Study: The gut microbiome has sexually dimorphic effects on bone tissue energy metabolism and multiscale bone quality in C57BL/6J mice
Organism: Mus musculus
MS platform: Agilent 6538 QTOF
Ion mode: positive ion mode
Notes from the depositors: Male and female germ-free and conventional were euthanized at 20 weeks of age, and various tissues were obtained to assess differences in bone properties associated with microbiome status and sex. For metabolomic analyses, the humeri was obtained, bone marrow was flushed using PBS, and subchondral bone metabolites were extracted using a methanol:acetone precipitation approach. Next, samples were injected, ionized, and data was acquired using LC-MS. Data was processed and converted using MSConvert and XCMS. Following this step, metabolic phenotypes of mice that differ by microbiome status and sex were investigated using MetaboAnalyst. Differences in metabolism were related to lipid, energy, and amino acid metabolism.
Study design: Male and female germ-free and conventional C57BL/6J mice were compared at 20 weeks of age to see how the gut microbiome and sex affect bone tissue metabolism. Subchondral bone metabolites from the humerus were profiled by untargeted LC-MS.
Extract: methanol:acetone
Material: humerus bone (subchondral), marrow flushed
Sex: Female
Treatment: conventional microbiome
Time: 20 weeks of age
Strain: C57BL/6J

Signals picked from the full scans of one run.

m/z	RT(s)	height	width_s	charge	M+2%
625.350	215	4.7e3	15	-	-
192.237	215	4.1e3	10	-	-
106.062	218	5.3e3	53	-	-
381.073	219	6.0e3	15	-	-
222.864	222	5.3e3	19	-	-
266.846	222	3.8e3	5	-	-
1165.693	228	3.7e3	7	-	-
116.887	228	3.6e3	14	-	-
418.794	228	2.8e3	8	-	-
139.100	229	3.7e3	14	-	-
604.318	230	5.5e3	7	-	-
250.862	232	4.8e3	12	-	-
104.716	232	2.7e3	11	-	-
636.409	233	4.7e3	7	-	-
426.825	233	3.8e3	11	-	-
697.292	233	3.6e3	7	-	-
264.839	234	5.2e3	10	-	-
104.563	234	4.7e3	8	-	-
632.309	234	4.3e3	7	-	-
104.954	234	3.4e3	11	-	-
164.139	236	5.1e3	54	-	-
139.910	236	3.8e3	12	-	-
104.595	236	3.8e3	12	-	-
174.934	237	4.0e3	7	-	-
207.982	238	5.5e3	14	-	-
154.056	244	5.4e3	8	-	-
295.930	244	5.1e3	10	-	-
400.939	245	5.6e3	8	-	-
725.349	245	4.2e3	7	-	-
311.898	247	5.7e3	11	-	-
171.979	247	4.2e3	10	-	-
741.322	247	3.8e3	8	-	-
652.406	248	6.0e3	10	-	-
151.126	251	4.3e3	40	-	-
104.591	251	3.1e3	10	-	-
158.959	255	5.6e3	35	-	-
635.891	255	5.0e3	8	-	-
174.934	255	4.7e3	15	-	-
436.856	255	4.2e3	5	-	-
139.910	256	4.7e3	10	-	-
446.879	256	4.7e3	12	-	-
264.839	256	3.7e3	14	-	-
378.897	258	5.1e3	8	-	-
135.102	258	4.3e3	12	-	-
588.799	258	3.4e3	8	-	-
462.855	259	5.7e3	11	-	-
124.920	259	5.6e3	8	-	-
104.958	259	4.3e3	30	-	-
478.830	260	3.7e3	8	-	-
724.459	262	5.9e3	5	-	-
362.685	262	5.2e3	8	-	-
104.612	263	5.0e3	10	-	-
146.056	264	5.4e3	5	-	-
696.429	264	5.1e3	11	-	-
240.241	264	4.0e3	16	-	-
141.134	264	4.0e3	16	-	-
128.140	266	5.6e3	46	-	-
101.114	266	4.4e3	54	-	-
162.047	267	6.1e3	7	-	-
118.082	267	5.8e3	7	-	-
178.020	267	5.0e3	5	-	-
257.990	267	4.7e3	7	-	-
131.046	268	5.5e3	5	-	-
139.910	268	4.3e3	7	-	-
187.955	270	5.3e3	18	-	-
133.028	270	4.4e3	8	-	-
316.974	271	5.0e3	14	-	-
301.870	271	2.8e3	5	-	-
453.164	273	4.6e3	22	-	-
690.878	277	4.7e3	10	2	-
393.185	277	3.8e3	5	-	-
208.112	278	5.4e3	7	-	-
768.487	278	3.4e3	5	-	-
679.916	279	3.2e3	5	-	-
151.126	279	3.1e3	16	-	-
118.082	281	4.8e3	5	-	-
131.046	281	3.5e3	5	-	-
533.254	281	3.3e3	12	-	-
706.395	282	4.9e3	11	-	-
485.259	282	4.7e3	22	-	-
123.154	282	3.9e3	140	-	-
114.088	282	3.6e3	48	-	-
347.287	283	5.0e3	7	-	-
217.097	283	4.0e3	19	-	-
126.089	285	5.8e3	97	-	-
509.252	285	5.1e3	23	-	-
124.361	285	4.9e3	11	-	-
139.910	285	4.3e3	23	-	-
205.063	285	4.3e3	49	-	-
489.290	285	4.2e3	16	-	-
698.909	286	5.4e3	8	-	-
776.548	286	3.2e3	7	-	-
124.373	288	4.2e3	11	-	-
836.509	288	3.6e3	11	-	-
752.547	288	3.3e3	7	-	-
124.454	288	3.2e3	11	-	-
750.535	289	5.4e3	10	-	-
188.069	289	3.9e3	15	-	-
124.412	289	3.9e3	11	-	-
287.932	289	3.2e3	19	-	-
483.239	289	3.2e3	16	-	-
124.466	289	3.0e3	16	-	-
116.106	289	2.9e3	8	-	-
158.114	289	2.8e3	5	-	-
229.976	290	5.1e3	19	-	-
192.020	290	5.0e3	18	-	-
421.267	290	4.8e3	30	-	-
157.166	290	3.2e3	20	-	-
271.960	292	5.7e3	18	-	-
124.295	292	5.7e3	14	-	-
124.357	292	4.6e3	10	-	-
784.476	293	6.0e3	11	-	-
124.431	293	3.7e3	7	-	-
151.126	293	2.4e3	29	-	-
198.121	294	3.2e3	16	-	-
102.053	296	5.9e3	25	-	-
461.263	296	5.6e3	14	-	-
357.209	296	3.4e3	10	-	-
728.406	296	3.2e3	5	-	-
124.477	296	2.7e3	26	-	-
122.160	296	1.8e3	20	-	-
124.380	298	3.9e3	8	-	-
124.516	298	2.4e3	19	-	-
124.291	300	5.1e3	18	-	-
124.489	301	2.8e3	19	-	-
144.045	301	2.5e3	15	-	-
460.262	302	4.4e3	46	-	-
124.458	302	3.0e3	11	-	-
726.417	304	6.0e3	10	2	-
198.125	304	2.9e3	37	-	-
176.141	304	2.3e3	30	-	-
715.957	305	3.8e3	8	-	-
734.406	305	1.9e3	8	-	-
856.534	307	4.7e3	10	1	-
122.080	307	4.5e3	11	-	-
165.985	307	3.7e3	23	-	-
742.430	307	2.9e3	5	-	-
444.199	308	2.3e3	5	-	-
141.933	308	2.1e3	26	-	-
164.139	309	2.0e3	12	-	-
836.531	312	3.3e3	22	1	-
226.173	312	2.3e3	40	-	-
281.839	312	2.1e3	33	-	-
448.660	313	1.7e3	10	-	-
180.899	315	4.7e3	61	-	-
124.346	315	3.7e3	8	-	-
343.287	315	3.1e3	11	-	-
217.103	315	2.2e3	10	-	-
530.279	315	2.1e3	8	-	-
792.543	315	1.6e3	10	-	-
365.273	316	2.6e3	11	-	-
257.242	316	2.1e3	34	-	-
554.282	316	1.8e3	5	-	-
748.431	317	4.5e3	8	-	-
740.441	317	4.5e3	7	2	-
506.619	317	1.9e3	10	-	-
430.692	317	1.8e3	19	-	-
196.860	319	2.8e3	60	-	-
447.761	320	4.0e3	7	-	-
900.565	320	3.4e3	8	-	-
136.057	320	2.0e3	12	-	-
372.735	320	1.8e3	12	-	-
893.461	322	4.7e3	8	1	-
124.218	322	4.6e3	8	-	-
254.821	322	4.5e3	61	-	-
872.532	322	3.2e3	7	-	-
296.044	322	3.2e3	14	-	-
461.778	322	2.9e3	5	-	-
198.855	324	2.6e3	23	-	-
124.602	324	1.3e3	7	-	-
475.321	327	3.6e3	7	-	-
762.453	327	2.5e3	7	-	-
124.547	327	1.6e3	11	-	-
124.349	328	3.2e3	12	-	-
770.445	328	2.2e3	5	-	-
177.019	330	4.6e3	25	-	-
488.306	330	2.9e3	11	-	-
100.074	330	2.4e3	33	-	-
124.303	331	3.6e3	19	-	-
102.053	331	2.1e3	12	-	-
124.280	332	3.8e3	12	-	-
486.287	332	2.7e3	10	-	-
508.272	334	1.7e3	8	-	-
124.249	335	4.3e3	12	-	-
483.790	335	3.9e3	8	-	-
462.294	335	3.7e3	10	-	-
586.220	335	2.9e3	10	-	-
101.114	335	2.2e3	12	-	-
482.253	337	5.2e3	12	-	-
469.772	337	4.0e3	8	2	-
240.095	337	3.7e3	7	-	-
628.206	337	3.6e3	11	-	-
124.365	337	3.3e3	10	-	-
217.097	337	3.0e3	23	-	-
564.242	337	2.9e3	11	-	-
530.319	337	2.7e3	12	-	-
524.265	338	5.4e3	14	-	-
1221.974	341	1.4e3	14	-	-
498.247	342	3.7e3	11	-	-
479.287	342	3.3e3	7	-	-
